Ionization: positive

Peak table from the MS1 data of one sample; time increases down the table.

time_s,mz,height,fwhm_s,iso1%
23,487.035,9.2e3,2,-
23,370.072,8.1e3,2,-
23,136.047,7.8e3,1,-
23,354.076,6.9e3,1,-
23,509.017,3.8e3,1,-
23,154.057,3.7e3,1,-
23,465.052,2.6e4,2,15
23,274.093,1.9e4,3,-
23,244.078,1.4e4,2,-
23,298.052,1.2e4,2,-
23,228.978,9.7e3,2,-
23,317.193,6.4e3,1,-
23,544.134,6.2e3,3,44
23,227.223,5.7e3,2,-
23,177.006,4.3e3,10,-
23,260.172,3.5e3,1,-
23,70.063,3.2e3,2,-
23,345.214,2.6e4,2,18
23,851.269,1.6e4,2,-
23,277.100,1.5e4,3,-
23,314.088,1.2e4,3,-
23,228.081,1.2e4,2,-
23,705.191,1.0e4,2,-
23,517.265,9.6e3,2,-
23,329.194,9.0e3,2,-
23,369.252,7.5e3,2,-
23,102.090,7.1e3,1,-
23,276.120,7.0e3,2,-
23,299.085,6.0e3,2,-
23,488.259,5.5e3,2,41
23,368.022,5.5e3,2,-
23,374.220,5.5e3,2,-
23,308.091,5.2e3,2,-
23,330.059,5.1e3,2,-
23,641.102,3.5e3,3,-
24,348.071,2.5e4,2,11
24,324.057,1.8e4,2,-
24,484.118,1.7e4,1,-
24,851.280,1.4e4,2,-
24,176.036,1.3e4,2,-
24,247.202,1.2e4,1,-
24,362.016,1.1e4,2,-
24,272.173,1.1e4,2,-
24,188.126,1.1e4,2,-
24,327.065,1.0e4,2,-
24,125.068,9.2e3,2,-
24,361.185,7.4e3,2,-
24,246.093,7.3e3,2,-
24,88.019,6.6e3,2,-
24,136.060,6.3e3,1,-
24,506.099,6.0e3,1,-
24,373.218,5.6e3,1,-
24,363.189,5.3e3,1,-
24,428.289,4.9e3,2,-
24,343.210,4.9e3,1,-
24,221.032,4.3e3,2,-
24,189.124,4.0e3,2,-
24,522.077,3.7e3,1,-
24,316.104,3.7e3,2,-
24,461.271,3.6e3,1,-
24,174.148,1.1e4,2,-
24,139.086,6.4e3,2,-
24,334.117,6.2e3,2,-
24,374.105,5.6e3,2,-
24,405.206,5.4e3,3,-
24,172.133,4.6e3,2,-
24,375.225,4.4e3,2,-
24,192.031,7.5e3,1,-
24,173.091,3.6e3,2,-
25,179.990,4.1e3,9,-
25,296.065,5.3e3,2,-
25,637.305,3.5e3,4,-
25,207.985,3.5e3,9,-
25,316.995,8.1e3,8,-
25,193.929,7.2e3,9,-
25,147.111,4.4e3,7,-
25,254.011,3.3e3,2,-
26,185.113,3.9e3,6,-
26,131.928,4.4e3,10,-
26,161.978,8.0e3,8,-
26,218.151,7.8e3,7,-
26,172.955,4.7e3,3,-
27,136.930,2.4e4,9,-
27,130.525,5.4e3,8,-
27,139.530,5.0e3,7,-
27,113.032,5.3e3,3,-
28,195.967,1.7e4,9,-
28,270.952,5.7e3,7,-
29,172.974,5.5e3,3,-
29,123.038,4.9e3,7,-
30,154.988,4.3e3,1,-
30,203.221,4.8e3,3,19
30,128.949,1.7e4,8,-
30,139.985,4.0e3,6,-
30,165.045,3.7e3,7,18
31,159.968,6.1e3,5,-
31,176.036,5.0e3,3,-
31,160.985,3.7e3,5,-
31,156.040,7.2e3,9,11
31,192.031,6.9e3,2,-
31,111.008,3.8e3,7,-
31,141.000,2.3e4,1,-
31,77.038,1.8e4,2,-
31,88.021,1.6e4,2,-
31,273.954,1.5e4,2,-
31,151.033,1.0e4,2,-
31,345.214,5.7e3,2,-
31,375.214,5.1e3,2,-
31,217.065,3.6e3,3,-
32,160.132,1.3e4,2,-
32,277.103,1.1e4,3,-
32,125.070,6.8e3,3,-
32,152.056,5.2e3,2,-
32,154.991,4.5e3,2,-
32,182.986,3.5e3,6,-
32,202.039,1.1e4,2,-
32,279.092,6.9e3,15,-
32,334.120,3.4e3,4,-
32,196.985,1.1e4,2,-
32,280.092,3.9e3,1,-
32,272.169,3.4e3,2,-
33,186.112,2.2e4,2,-
33,327.063,1.5e4,2,14
33,346.036,1.4e4,4,-
33,484.115,1.2e4,1,-
33,515.147,9.9e3,2,-
33,362.008,7.5e3,3,-
33,267.059,7.2e3,2,-
33,361.183,6.8e3,2,-
33,259.134,5.8e3,2,-
33,368.992,5.1e3,2,-
33,189.123,4.6e3,1,-
33,340.994,4.1e3,2,-
33,272.173,3.8e3,3,-
33,324.058,2.3e4,2,-
33,346.041,1.4e4,2,-
33,174.149,9.1e3,2,-
33,249.046,4.6e3,13,-
33,180.543,4.4e3,3,-
33,403.035,3.3e3,2,-
33,226.961,2.3e4,3,-
33,136.024,1.8e4,3,-
33,309.049,1.7e4,2,-
33,173.012,7.8e3,2,-
33,154.034,7.7e3,3,-
33,318.999,7.4e3,2,-
33,218.148,6.4e3,2,-
33,387.047,6.4e3,3,-
33,260.043,5.7e3,2,-
33,596.168,5.5e3,3,46
33,248.062,5.4e3,3,-
33,530.032,4.6e3,2,-
33,146.996,4.2e3,3,-
33,174.004,4.1e3,2,-
33,211.035,3.5e3,2,-
33,226.083,3.3e3,2,-
34,188.022,2.7e4,3,-
34,170.013,2.5e4,3,-
34,110.974,2.5e4,3,-
34,252.988,2.3e4,3,-
34,375.010,1.4e4,2,-
34,119.018,1.3e4,2,-
34,278.051,1.2e4,1,-
34,315.022,1.1e4,1,-
34,343.019,8.6e3,2,-
34,424.992,8.6e3,2,-
34,304.957,6.2e3,2,-
34,316.987,6.0e3,3,-
34,183.007,4.5e3,2,-
34,244.971,4.3e3,2,-
34,185.027,4.3e3,3,-
34,502.989,4.1e3,2,-
34,371.067,4.1e3,2,-
34,353.013,4.0e3,2,-
34,294.016,3.8e3,2,-
34,459.014,3.8e3,2,-
34,356.048,3.6e3,2,-
34,346.997,1.6e4,3,-
34,393.004,6.5e3,3,18
34,290.135,5.6e3,3,-
34,158.504,5.4e3,3,-
34,206.032,5.4e3,3,-
34,270.999,4.9e3,2,-
34,167.509,4.5e3,3,-
34,213.001,4.2e3,2,-
34,377.023,3.6e3,2,-
34,172.044,3.2e3,2,-
34,145.048,3.9e3,3,-
34,302.970,8.4e3,3,-
34,96.044,6.9e3,2,-
35,265.023,1.9e4,5,-
35,324.045,1.1e4,2,-
35,308.088,7.7e3,3,-
35,258.946,5.9e3,3,-
36,272.967,1.5e4,3,-
36,295.065,1.1e4,3,-
36,206.023,4.8e3,3,-
36,110.034,2.4e4,1,-
36,193.003,1.9e4,3,-
36,205.020,1.8e4,3,-
